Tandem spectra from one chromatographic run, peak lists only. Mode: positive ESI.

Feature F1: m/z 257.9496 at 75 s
101.0049 [123]
121.9173 [98]
129.0532 [117]
132.9587 [117]
134.9552 [583]
149.0949 [100]
162.9719 [117]
165.1664 [135]
178.9448 [999]
179.9481 [149]
180.9418 [151]
181.0952 [100]
196.9566 [321]
198.9564 [147]

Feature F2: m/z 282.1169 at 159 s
95.0887 [483]
133.9962 [556]
147.0426 [411]
156.0777 [637]
168.0849 [419]
171.0801 [419]
175.1481 [435]
194.0942 [516]
224.1427 [500]
236.1022 [580]
252.1399 [588]
264.1349 [717]
280.1556 [999]
280.2029 [701]

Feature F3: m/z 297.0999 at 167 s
162.0879 [155]
163.1104 [106]
164.1029 [108]
176.0395 [106]
208.0967 [202]
217.1163 [120]
219.0981 [999]
219.1276 [224]
237.1075 [159]
240.9887 [141]
249.7416 [131]
263.7358 [128]
279.1577 [128]
279.1896 [106]

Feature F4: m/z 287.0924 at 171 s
98.0942 [120]
134.0661 [132]
151.0749 [251]
152.0714 [452]
152.9426 [137]
153.0890 [143]
167.1058 [310]
180.0652 [999]
181.0679 [231]
185.1136 [219]
186.1170 [146]
208.1324 [209]
212.0950 [141]
268.1516 [380]

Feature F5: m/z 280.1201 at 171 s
151.0749 [500]
164.0696 [468]
199.0829 [468]
219.0170 [476]
229.1218 [634]
234.1086 [690]
236.1236 [507]
236.1441 [999]
247.1332 [563]
249.0406 [539]
260.1240 [642]
264.1326 [476]
278.0161 [824]
278.1355 [769]

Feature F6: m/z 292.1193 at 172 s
109.1040 [307]
114.1267 [307]
140.1055 [527]
156.9764 [357]
160.1318 [856]
189.0455 [285]
201.0214 [318]
215.1359 [280]
223.1084 [291]
233.1176 [274]
245.1376 [313]
273.2167 [999]
290.0910 [461]
290.1361 [554]

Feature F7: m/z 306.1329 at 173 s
135.1156 [185]
151.1082 [180]
193.9962 [164]
198.1138 [232]
214.0822 [728]
232.1284 [172]
246.1043 [198]
262.1472 [164]
263.1253 [203]
287.1221 [193]
289.1403 [193]
304.1177 [342]
304.1521 [162]
306.1304 [999]

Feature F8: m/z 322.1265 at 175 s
121.0650 [925]
125.0977 [786]
168.8211 [703]
173.0848 [980]
195.9244 [555]
247.1011 [666]
259.1149 [564]
263.0513 [546]
274.1935 [500]
278.1746 [518]
291.1517 [527]
303.2039 [509]
304.1505 [888]
320.1434 [999]

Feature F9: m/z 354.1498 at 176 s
121.0978 [391]
123.0102 [434]
247.1734 [434]
249.1540 [427]
274.1375 [398]
275.0025 [507]
275.1729 [398]
277.1866 [565]
312.9682 [420]
337.9008 [623]
351.2269 [398]
352.1763 [999]
352.2035 [398]
352.2435 [398]

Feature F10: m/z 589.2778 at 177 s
264.0720 [83]
280.1592 [98]
305.1288 [85]
306.1282 [191]
306.1673 [999]
307.1382 [141]
307.1673 [348]
308.1426 [191]
309.1280 [124]
309.1541 [109]
310.1032 [101]
323.1786 [122]
333.1714 [91]
586.2372 [96]

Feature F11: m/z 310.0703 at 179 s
109.0657 [131]
109.0981 [454]
110.1020 [249]
140.0467 [127]
168.0024 [127]
224.1199 [156]
226.0817 [190]
227.0815 [218]
234.1120 [161]
251.0764 [146]
276.1230 [133]
280.1889 [186]
307.1849 [180]
308.1453 [999]

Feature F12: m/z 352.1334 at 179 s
146.1080 [326]
173.1225 [279]
174.0991 [289]
176.1054 [279]
198.0805 [421]
212.0999 [289]
215.1096 [310]
216.9520 [310]
224.0901 [321]
259.1096 [284]
336.2538 [363]
349.1925 [352]
350.1681 [405]
350.1929 [999]

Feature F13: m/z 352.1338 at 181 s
125.0619 [421]
137.0908 [462]
153.0770 [462]
157.0844 [512]
159.0822 [471]
218.1167 [446]
231.1015 [446]
261.1921 [496]
268.2328 [421]
291.9325 [454]
310.0990 [528]
349.1762 [462]
350.1564 [751]
350.1980 [999]

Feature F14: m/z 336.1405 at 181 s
155.0849 [276]
162.1332 [297]
178.0884 [312]
181.0585 [276]
181.0907 [307]
223.1382 [286]
237.1365 [406]
296.0604 [317]
312.1585 [286]
316.0548 [926]
318.0526 [999]
319.6626 [349]
324.0638 [276]
334.1687 [494]

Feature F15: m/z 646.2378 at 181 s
224.0445 [143]
244.1300 [182]
276.1574 [114]
280.1088 [168]
306.1643 [117]
310.1033 [235]
318.1299 [106]
336.1743 [186]
361.2312 [86]
364.1439 [100]
628.2971 [999]
629.3004 [469]
630.2981 [450]
631.2953 [140]

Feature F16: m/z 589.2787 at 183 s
109.1010 [24]
149.0957 [24]
166.1231 [23]
174.0965 [24]
262.1385 [23]
267.1392 [24]
306.1661 [999]
307.1699 [201]
308.1667 [108]
310.1025 [56]
336.1687 [24]
418.1357 [34]
435.2362 [23]
518.2601 [24]

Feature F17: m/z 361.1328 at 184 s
153.1363 [374]
163.0925 [395]
165.1046 [597]
191.1139 [474]
204.1607 [359]
211.0870 [352]
227.0786 [424]
277.1517 [539]
282.1775 [395]
286.1116 [352]
304.1850 [359]
359.1403 [438]
359.1883 [388]
359.2216 [999]

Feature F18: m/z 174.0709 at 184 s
64.9126 [62]
117.0466 [61]
130.0632 [572]
131.0710 [479]
132.0724 [103]
134.9769 [62]
135.0925 [62]
144.0781 [80]
145.0878 [139]
145.1073 [85]
146.0576 [67]
146.0949 [999]
147.1003 [66]
158.1172 [59]

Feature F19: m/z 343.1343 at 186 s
136.0353 [203]
149.0982 [207]
151.0359 [231]
193.0456 [307]
193.0842 [762]
195.1424 [272]
208.1029 [203]
221.0796 [362]
222.0812 [269]
267.1252 [338]
267.1556 [999]
295.2397 [217]
298.1665 [327]
341.1812 [324]

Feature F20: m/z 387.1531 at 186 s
124.0516 [680]
175.9549 [850]
195.1341 [733]
199.1176 [616]
202.1557 [606]
273.0644 [946]
303.1690 [712]
306.1613 [860]
308.9728 [638]
310.1057 [659]
312.0358 [627]
329.1280 [935]
353.2356 [999]
368.2144 [701]

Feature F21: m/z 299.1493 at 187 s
98.9751 [447]
143.0863 [438]
145.1008 [517]
154.1234 [561]
164.0687 [999]
185.0942 [753]
195.0998 [578]
217.0751 [456]
224.1557 [508]
240.1046 [473]
244.9881 [482]
248.0871 [473]
285.2238 [456]
297.1846 [587]

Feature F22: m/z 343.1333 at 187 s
134.0703 [28]
161.0957 [44]
165.0488 [29]
180.0597 [44]
232.1162 [30]
240.2309 [32]
248.1373 [31]
264.1449 [47]
267.1551 [999]
268.1606 [71]
296.1875 [31]
301.1354 [36]
313.7675 [29]
341.1420 [30]

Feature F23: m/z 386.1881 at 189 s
107.0904 [140]
129.9734 [120]
138.0268 [134]
251.0935 [161]
259.0717 [161]
264.1447 [999]
265.1464 [120]
267.1596 [167]
269.1069 [242]
273.1515 [122]
301.1308 [151]
306.1676 [636]
307.1721 [178]
333.1714 [124]

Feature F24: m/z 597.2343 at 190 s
185.1634 [609]
215.0826 [528]
267.1573 [344]
318.0919 [751]
320.1852 [308]
350.0621 [315]
350.1964 [450]
351.2061 [457]
353.2300 [999]
355.1918 [418]
357.1682 [368]
357.2029 [595]
374.0615 [439]
563.2661 [312]

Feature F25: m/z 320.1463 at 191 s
162.9706 [540]
174.0889 [342]
177.0903 [384]
177.1273 [433]
195.1338 [913]
213.1484 [999]
222.2803 [315]
239.1194 [422]
245.1005 [363]
245.1211 [347]
245.1733 [470]
276.1641 [320]
288.1314 [427]
300.2009 [401]

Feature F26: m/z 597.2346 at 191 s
185.1656 [454]
198.0610 [431]
213.1574 [359]
267.1576 [622]
275.1644 [490]
316.0778 [618]
318.0934 [836]
350.1931 [354]
353.2264 [463]
357.2019 [994]
374.0631 [404]
563.2666 [999]
563.7708 [377]
594.2480 [409]

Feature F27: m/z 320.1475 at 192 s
155.1125 [482]
157.0090 [482]
161.1319 [621]
162.9712 [947]
176.0026 [517]
179.0885 [500]
207.0995 [681]
211.1324 [482]
215.1390 [543]
229.1543 [638]
241.9892 [638]
247.1720 [508]
273.1318 [491]
318.2130 [999]

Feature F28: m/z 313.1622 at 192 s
114.0886 [780]
121.9994 [749]
135.0626 [749]
145.1022 [796]
155.1051 [905]
178.0569 [812]
183.0805 [874]
185.0619 [827]
237.1519 [796]
267.2697 [765]
269.1988 [999]
282.1811 [812]
289.0609 [905]
297.1096 [937]

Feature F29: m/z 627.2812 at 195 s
122.0917 [371]
166.1201 [309]
173.1005 [285]
215.1164 [942]
294.1117 [338]
322.1374 [361]
338.1620 [319]
361.1722 [290]
382.1864 [476]
424.2479 [314]
436.2258 [333]
466.2638 [999]
521.2673 [642]
607.2328 [338]

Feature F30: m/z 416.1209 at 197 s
135.0787 [688]
141.0919 [677]
151.0776 [622]
161.0586 [677]
162.0880 [699]
167.0652 [555]
170.0591 [644]
172.0834 [633]
233.0262 [999]
237.1114 [600]
250.0373 [544]
265.1466 [555]
333.2071 [910]
414.2731 [766]

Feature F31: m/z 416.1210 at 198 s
119.0895 [273]
123.0761 [363]
203.1356 [322]
221.0319 [440]
230.9856 [514]
272.0126 [302]
289.0369 [375]
333.2039 [310]
375.1061 [314]
413.1906 [334]
413.2659 [375]
414.1901 [999]
414.2244 [428]
414.2684 [473]

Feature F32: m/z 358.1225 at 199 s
119.0895 [323]
131.0917 [270]
134.0676 [318]
137.0606 [314]
193.1215 [246]
222.1020 [294]
224.9547 [265]
251.1489 [400]
256.1428 [285]
278.1372 [999]
332.0717 [251]
341.2052 [314]
356.0908 [251]
356.1891 [314]

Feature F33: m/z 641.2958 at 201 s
207.1071 [504]
229.1330 [500]
232.1273 [248]
263.1673 [274]
373.1953 [257]
380.1747 [287]
382.1669 [301]
435.2216 [685]
436.2278 [318]
438.2805 [385]
465.2667 [248]
535.2834 [999]
536.2861 [438]
550.3090 [301]

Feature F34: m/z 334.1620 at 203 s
157.0837 [537]
159.0800 [537]
161.0998 [591]
176.0712 [558]
199.1458 [558]
234.0300 [612]
259.1290 [537]
297.1506 [623]
299.7768 [548]
316.1617 [633]
317.2112 [558]
318.2154 [999]
331.2313 [537]
332.1815 [945]

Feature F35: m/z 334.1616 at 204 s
129.0765 [670]
151.0728 [776]
153.0925 [670]
176.0630 [752]
221.1150 [740]
243.1788 [764]
247.1195 [752]
257.1499 [682]
261.1784 [882]
271.1673 [869]
296.2264 [952]
314.6595 [705]
317.2076 [999]
332.1455 [834]

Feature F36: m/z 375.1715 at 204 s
211.0926 [257]
225.1277 [276]
231.1289 [262]
234.0114 [300]
269.7732 [290]
277.1762 [266]
283.2043 [366]
293.1986 [247]
301.0731 [266]
317.1633 [343]
317.2106 [409]
329.1576 [304]
334.1956 [333]
373.1956 [999]

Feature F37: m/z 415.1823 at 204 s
93.0662 [427]
121.0998 [488]
153.0746 [450]
179.0376 [435]
180.0801 [480]
241.1399 [831]
243.0950 [412]
312.1305 [412]
334.2041 [999]
363.2161 [458]
369.2048 [419]
397.1913 [633]
399.2191 [694]
413.1908 [725]

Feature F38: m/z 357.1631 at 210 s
139.0647 [474]
158.9821 [482]
177.1605 [482]
185.1132 [500]
202.1472 [706]
263.0576 [508]
268.9995 [474]
277.0548 [465]
279.1866 [517]
286.0780 [586]
291.1414 [551]
293.9353 [482]
355.1868 [999]
355.2392 [560]

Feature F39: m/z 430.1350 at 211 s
121.1010 [538]
197.1600 [567]
201.1217 [615]
221.1247 [634]
301.1874 [528]
332.0538 [692]
341.2054 [557]
347.1718 [538]
366.7729 [547]
367.2341 [557]
427.2431 [663]
428.1866 [576]
428.2382 [999]
428.2729 [740]

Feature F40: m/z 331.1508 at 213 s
91.0239 [557]
107.0822 [836]
110.0676 [557]
113.0601 [576]
155.0753 [567]
247.0051 [576]
252.1339 [576]
253.1427 [740]
288.0219 [595]
289.0540 [576]
315.1685 [557]
329.1570 [999]
329.2032 [576]
331.1464 [769]

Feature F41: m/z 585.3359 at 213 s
114.1265 [999]
166.1210 [702]
175.2010 [324]
184.1348 [351]
185.1349 [338]
209.1116 [365]
214.1450 [365]
227.0679 [317]
290.1511 [371]
304.1123 [358]
311.1510 [317]
342.1845 [351]
344.1744 [594]
507.2676 [324]

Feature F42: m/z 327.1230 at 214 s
111.0424 [156]
154.1376 [165]
205.1029 [192]
225.0384 [150]
245.0023 [208]
249.1519 [186]
267.2783 [159]
284.8980 [214]
285.2729 [150]
286.0293 [290]
292.2152 [159]
293.2160 [168]
297.1483 [999]
325.2287 [214]

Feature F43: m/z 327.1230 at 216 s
111.0802 [54]
121.0694 [53]
149.0575 [69]
157.1237 [52]
195.1255 [59]
233.1523 [55]
249.1440 [58]
264.1676 [77]
284.1364 [47]
285.2779 [66]
297.1482 [999]
298.1493 [174]
299.1385 [65]
325.2329 [197]

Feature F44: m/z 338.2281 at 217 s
99.0801 [363]
135.1620 [391]
148.0579 [461]
153.0921 [517]
157.1028 [363]
253.1555 [426]
260.1134 [377]
269.1760 [377]
273.1836 [545]
276.9383 [691]
285.1267 [419]
291.1977 [999]
319.1174 [510]
336.3168 [482]

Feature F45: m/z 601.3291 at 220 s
114.1261 [999]
158.1179 [485]
165.1240 [476]
168.0979 [600]
287.1121 [466]
312.1414 [904]
337.6570 [466]
342.1837 [685]
354.1376 [961]
443.0710 [476]
467.1830 [523]
542.3875 [504]
598.2365 [647]
598.2823 [504]

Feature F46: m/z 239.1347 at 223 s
107.0854 [397]
113.0601 [368]
149.0934 [449]
163.1465 [999]
165.9509 [311]
167.1039 [344]
179.1416 [564]
181.1576 [306]
187.1498 [492]
195.1743 [411]
196.9506 [315]
205.1573 [411]
221.1898 [444]
223.1672 [765]

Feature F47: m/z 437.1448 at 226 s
177.0974 [335]
197.0702 [392]
296.0986 [392]
332.0465 [335]
334.0545 [405]
349.8523 [348]
351.1560 [367]
354.2462 [354]
390.2384 [335]
401.2183 [380]
434.2802 [860]
435.1643 [367]
435.2233 [424]
435.2677 [999]

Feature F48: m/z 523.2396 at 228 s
251.1612 [999]
252.1636 [125]
273.1420 [22]
295.1871 [255]
296.1880 [38]

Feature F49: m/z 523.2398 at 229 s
251.1609 [999]
252.1634 [167]
273.1426 [146]
274.1451 [47]
295.1877 [311]
296.1895 [61]
521.2755 [24]

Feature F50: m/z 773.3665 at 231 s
273.1429 [999]
274.1458 [107]
275.1487 [29]
519.2909 [24]
523.2927 [130]

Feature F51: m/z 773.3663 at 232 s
119.0877 [22]
130.0780 [21]
166.0998 [21]
190.8200 [23]
267.0944 [23]
273.1428 [999]
274.1446 [222]
275.1403 [31]
315.0942 [21]
521.2755 [26]
523.2972 [85]
524.3014 [30]
528.2817 [22]
771.3781 [22]

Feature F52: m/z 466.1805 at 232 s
126.0656 [53]
217.1040 [84]
240.1220 [53]
251.1607 [999]
252.1642 [138]
269.0653 [60]
311.1620 [72]
382.1755 [505]
383.1753 [115]
384.1717 [179]
386.6599 [52]
431.2492 [54]
464.2200 [119]
464.2704 [101]

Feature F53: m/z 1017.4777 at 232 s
273.1432 [905]
273.2064 [140]
507.3176 [126]
517.2817 [630]
518.2804 [319]
521.2820 [117]
523.2915 [298]
564.2062 [115]
761.3948 [167]
767.4305 [999]
768.4389 [378]
771.4443 [151]
773.4460 [394]
904.2603 [117]

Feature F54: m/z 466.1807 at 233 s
187.0692 [34]
239.1605 [31]
251.1609 [999]
252.1625 [183]
382.1748 [273]
383.1774 [51]
384.1718 [96]
464.2471 [21]

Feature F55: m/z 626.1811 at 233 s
123.0456 [246]
215.0837 [233]
251.1622 [270]
273.1444 [266]
294.1184 [333]
295.1215 [279]
296.1250 [246]
382.1738 [999]
383.1776 [441]
384.1761 [379]
399.1597 [362]
465.2502 [262]
623.2723 [241]
623.3491 [246]

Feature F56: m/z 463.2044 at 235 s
105.0739 [117]
144.0805 [109]
169.1055 [111]
187.0623 [104]
194.0822 [111]
206.1328 [100]
251.0953 [125]
273.1105 [123]
333.1676 [113]
356.2118 [188]
382.1763 [999]
383.1804 [115]
397.6755 [104]
431.1987 [100]

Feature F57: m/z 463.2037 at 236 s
103.0564 [307]
162.0955 [353]
172.0313 [588]
177.1235 [340]
186.0502 [940]
246.1860 [340]
271.1066 [431]
274.1770 [999]
285.1299 [379]
357.2146 [398]
382.1772 [979]
423.0695 [333]
429.2634 [372]
460.2357 [549]

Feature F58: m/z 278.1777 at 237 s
101.9485 [692]
133.0675 [707]
134.1046 [707]
142.0981 [738]
161.0968 [707]
164.9707 [692]
201.0428 [938]
201.0810 [799]
202.1106 [907]
205.0916 [999]
231.1414 [830]
240.1080 [692]
246.9542 [891]
274.9915 [738]

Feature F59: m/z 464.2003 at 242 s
151.0801 [856]
151.1095 [771]
257.0388 [799]
286.2197 [785]
309.1750 [742]
324.9357 [714]
325.1796 [728]
339.2313 [714]
375.0613 [757]
413.2078 [814]
444.1569 [728]
446.1971 [757]
462.2302 [999]
462.2861 [899]

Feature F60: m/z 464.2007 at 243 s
154.1231 [617]
165.0962 [685]
187.0732 [516]
209.1465 [528]
268.1230 [606]
285.0262 [617]
299.2057 [685]
324.9252 [528]
343.2194 [718]
389.2190 [561]
412.2784 [550]
418.2060 [550]
444.2705 [662]
462.2301 [999]

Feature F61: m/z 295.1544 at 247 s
158.9647 [98]
160.1326 [149]
161.0334 [76]
179.1844 [66]
219.1234 [73]
221.1189 [71]
244.1296 [62]
245.9765 [73]
263.2450 [63]
275.0806 [62]
293.1700 [273]
293.2061 [999]
293.2413 [192]
293.3014 [63]

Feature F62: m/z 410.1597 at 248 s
147.0838 [275]
168.9142 [258]
234.9533 [281]
242.1378 [292]
246.1170 [264]
285.1031 [264]
287.1460 [281]
294.0959 [275]
295.1888 [264]
326.0124 [264]
352.2943 [320]
382.1577 [275]
408.1872 [999]
408.2760 [387]

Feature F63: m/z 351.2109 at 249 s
121.0629 [999]
134.1047 [684]
135.1135 [452]
138.1087 [442]
196.0972 [547]
209.9152 [579]
212.0886 [442]
235.1059 [442]
273.1444 [494]
289.1523 [442]
295.1718 [547]
299.2261 [589]
318.1320 [431]
349.1458 [442]

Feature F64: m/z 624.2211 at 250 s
273.1437 [766]
378.1428 [833]
382.1865 [999]
386.8396 [833]
393.0828 [799]
414.2722 [716]
414.8109 [899]
535.6024 [733]
543.2502 [799]
548.3961 [833]
578.8511 [716]
581.0025 [716]
586.2418 [783]
609.3628 [733]

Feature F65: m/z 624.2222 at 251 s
117.0682 [736]
146.0818 [874]
154.1278 [888]
194.1239 [708]
318.0858 [597]
353.1687 [583]
372.1070 [597]
393.0946 [722]
411.4421 [653]
442.2550 [999]
468.2892 [611]
481.2253 [583]
560.4076 [694]
622.2261 [736]

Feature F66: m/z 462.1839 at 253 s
133.1019 [35]
162.1006 [36]
177.0944 [36]
177.1183 [38]
178.1153 [36]
194.1544 [37]
223.1620 [35]
327.0262 [35]
379.2267 [40]
384.0659 [43]
392.9840 [40]
414.6730 [36]
445.0418 [36]
460.2194 [999]

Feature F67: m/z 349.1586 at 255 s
160.1307 [908]
164.1514 [908]
166.0816 [890]
179.1071 [981]
184.0806 [799]
188.1549 [872]
235.2065 [763]
259.1772 [836]
285.1199 [999]
346.2333 [799]
347.0520 [763]
347.0891 [709]
347.1817 [709]
347.2155 [690]

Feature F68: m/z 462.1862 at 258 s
426.2614 [89]
460.2212 [999]

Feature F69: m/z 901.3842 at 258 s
158.0104 [33]
273.1274 [30]
274.1543 [38]
368.1311 [31]
462.2369 [999]
462.3281 [33]
463.2375 [338]
464.1824 [36]
464.2351 [443]
464.3118 [38]
465.2390 [173]
466.2430 [43]
623.3122 [40]
853.2465 [31]

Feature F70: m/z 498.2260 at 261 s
193.1105 [189]
198.0746 [171]
273.1442 [189]
279.1643 [250]
320.1079 [303]
360.1424 [200]
371.1143 [171]
382.6711 [182]
387.2189 [175]
445.6547 [178]
450.6628 [189]
452.2335 [236]
495.2495 [203]
496.2630 [999]

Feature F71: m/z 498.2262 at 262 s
135.0788 [186]
144.0903 [241]
184.1267 [213]
233.1120 [201]
273.1414 [288]
273.9895 [201]
274.1411 [186]
329.2033 [257]
337.1422 [182]
351.1490 [182]
371.1186 [182]
393.2053 [186]
441.0856 [190]
496.2635 [999]

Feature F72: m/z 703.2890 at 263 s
227.9583 [452]
299.1368 [408]
344.1525 [521]
366.1418 [738]
367.1528 [512]
382.1829 [617]
438.1992 [999]
444.3107 [417]
489.2596 [504]
549.8419 [469]
631.3157 [617]
632.3300 [782]
633.3266 [469]
671.2675 [486]

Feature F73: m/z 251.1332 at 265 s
107.0824 [551]
107.9654 [947]
115.0791 [551]
123.0810 [531]
135.1182 [624]
147.0748 [624]
164.0420 [520]
173.0720 [624]
175.0697 [603]
177.0868 [551]
196.0138 [666]
198.1142 [697]
230.0299 [572]
249.1831 [999]

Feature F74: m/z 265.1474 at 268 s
95.0851 [899]
107.0803 [683]
109.0993 [833]
135.0813 [816]
147.1179 [750]
166.9549 [683]
180.1020 [916]
214.0668 [750]
219.0795 [833]
222.1916 [733]
226.1117 [933]
229.1496 [816]
249.1822 [999]
263.1938 [750]

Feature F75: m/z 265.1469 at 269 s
133.9413 [849]
164.9632 [733]
170.9543 [832]
178.0332 [683]
179.1021 [782]
189.0925 [699]
205.8419 [816]
207.0226 [849]
211.1106 [883]
217.0384 [699]
225.0150 [999]
245.1662 [916]
249.1826 [749]
263.1582 [716]

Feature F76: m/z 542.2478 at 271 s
123.0788 [495]
145.0957 [495]
159.1179 [466]
163.1138 [561]
166.1203 [999]
175.0091 [533]
186.1382 [638]
189.1307 [524]
225.1343 [495]
276.1775 [495]
313.1877 [476]
387.2587 [561]
508.0034 [580]
540.2758 [828]

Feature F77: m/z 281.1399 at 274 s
118.0651 [504]
133.0654 [535]
161.0993 [525]
180.9816 [605]
197.9743 [545]
215.1190 [555]
219.1296 [595]
219.1709 [504]
240.1036 [918]
256.9562 [515]
263.2390 [847]
279.0880 [545]
279.1902 [999]
279.2414 [484]

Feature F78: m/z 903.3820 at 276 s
426.2556 [25]
462.2363 [999]
463.2398 [311]
464.2350 [303]
465.2367 [142]

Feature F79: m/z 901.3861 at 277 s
462.2372 [999]
463.2386 [315]
464.2344 [312]
465.2388 [68]
466.2309 [35]
534.1257 [21]
804.3914 [25]

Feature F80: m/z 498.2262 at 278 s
218.1556 [105]
230.2471 [85]
329.1961 [82]
335.1613 [75]
345.1682 [87]
386.1826 [76]
392.7241 [82]
428.2380 [76]
443.2685 [117]
451.1408 [82]
455.2367 [85]
469.7201 [76]
483.2530 [89]
496.2632 [999]

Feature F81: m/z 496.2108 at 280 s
112.0765 [915]
140.0846 [948]
157.0240 [932]
226.9544 [796]
227.9823 [745]
251.1020 [999]
269.0815 [847]
289.1862 [847]
307.1387 [932]
386.1982 [813]
421.2482 [813]
428.1597 [745]
429.2185 [745]
438.2642 [830]

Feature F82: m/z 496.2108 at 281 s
123.1185 [702]
147.0792 [571]
206.7678 [607]
249.0853 [737]
255.1350 [702]
291.1241 [642]
308.2348 [571]
358.4233 [631]
360.6907 [750]
380.4293 [666]
411.1883 [607]
471.3214 [642]
476.1827 [595]
494.2463 [999]

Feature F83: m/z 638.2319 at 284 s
216.9205 [534]
228.9540 [579]
253.1085 [534]
289.1224 [601]
322.1805 [579]
365.2247 [579]
373.1727 [568]
441.1934 [579]
442.2032 [579]
518.2443 [647]
535.6034 [534]
553.1747 [613]
594.2766 [999]
622.1711 [545]

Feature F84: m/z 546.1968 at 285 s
177.0900 [231]
186.0733 [102]
201.0910 [349]
202.0937 [262]
255.2312 [732]
256.2336 [212]
273.1440 [211]
317.1385 [122]
382.1745 [299]
383.1738 [146]
384.1728 [194]
543.3044 [122]
544.2503 [999]
544.3264 [115]

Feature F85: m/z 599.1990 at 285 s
201.0856 [452]
211.1484 [412]
295.1377 [666]
296.1357 [706]
311.1879 [484]
317.2035 [515]
327.1604 [594]
338.1334 [412]
350.0989 [460]
367.1962 [999]
368.2092 [420]
394.1138 [484]
525.2336 [610]
567.0900 [610]

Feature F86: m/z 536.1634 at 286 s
133.0983 [840]
145.0977 [533]
168.1371 [602]
177.0896 [579]
180.0648 [579]
201.0931 [999]
204.0664 [624]
213.1335 [590]
318.1293 [579]
355.1477 [908]
362.1360 [602]
382.1722 [885]
384.1767 [635]
534.2496 [942]

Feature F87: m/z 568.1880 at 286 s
201.0871 [144]
203.0966 [153]
206.0791 [189]
241.0813 [135]
275.1967 [135]
293.1862 [171]
295.2224 [999]
296.2344 [297]
302.9345 [159]
337.1646 [135]
395.1019 [135]
565.1761 [159]
565.3181 [276]
566.2328 [138]

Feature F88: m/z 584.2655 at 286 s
106.9651 [495]
123.0701 [628]
154.1035 [523]
199.1070 [514]
223.1269 [581]
274.1435 [999]
282.1416 [619]
293.1721 [581]
311.1888 [647]
329.1917 [628]
344.1936 [837]
345.2205 [523]
454.2317 [780]
467.5112 [619]

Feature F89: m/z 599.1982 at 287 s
158.9599 [315]
268.0905 [351]
295.1342 [397]
296.1234 [432]
297.1272 [427]
336.1116 [999]
337.1142 [427]
353.1805 [339]
367.1968 [923]
395.1481 [380]
565.0712 [339]
567.2326 [380]
581.2526 [403]
596.2747 [362]

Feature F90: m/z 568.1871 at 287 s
164.0726 [194]
188.0761 [187]
201.0900 [403]
202.0951 [205]
235.1092 [238]
241.0811 [446]
295.2249 [999]
296.2238 [428]
346.9821 [194]
355.1450 [417]
356.1567 [194]
357.2078 [190]
468.2050 [274]
565.3224 [198]

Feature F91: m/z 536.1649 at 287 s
141.0779 [364]
160.0343 [849]
201.0872 [820]
241.0826 [578]
253.1248 [414]
262.9743 [357]
318.1307 [571]
329.2144 [371]
340.1962 [350]
355.1482 [635]
382.1753 [556]
383.1841 [357]
392.8427 [385]
534.2571 [999]

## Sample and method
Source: Cyanobacteria
Instrument: maXis
Preparation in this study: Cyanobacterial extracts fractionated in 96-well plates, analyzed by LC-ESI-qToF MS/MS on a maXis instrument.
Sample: method: LC-ESI-qToF MS/MS, maXis
Title: Cyanobacteria
